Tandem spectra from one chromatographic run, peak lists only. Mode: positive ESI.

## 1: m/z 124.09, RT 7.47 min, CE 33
67.76 8
106.37 23
107.08 100
123.94 69

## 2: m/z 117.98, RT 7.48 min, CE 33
60.90 1
72.02 4
73.06 1
73.91 1
74.80 2
75.94 1
83.92 1
84.96 3
86.90 1
89.01 1
89.94 1
98.91 3
99.93 6
101.00 2
117.95 100

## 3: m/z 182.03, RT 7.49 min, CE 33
132.92 47
133.92 100
135.02 37
136.06 6
162.01 4
163.04 5
163.81 20
165.04 4

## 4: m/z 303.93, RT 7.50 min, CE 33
199.19 23
285.32 4
286.82 100

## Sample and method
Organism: Nicotiana tabacum
Material: leaf
Strain: White Burley
Method: LC-MS positive ion mode, Thermo LTQ
Data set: M-CMV infected Nicotiana tabacum
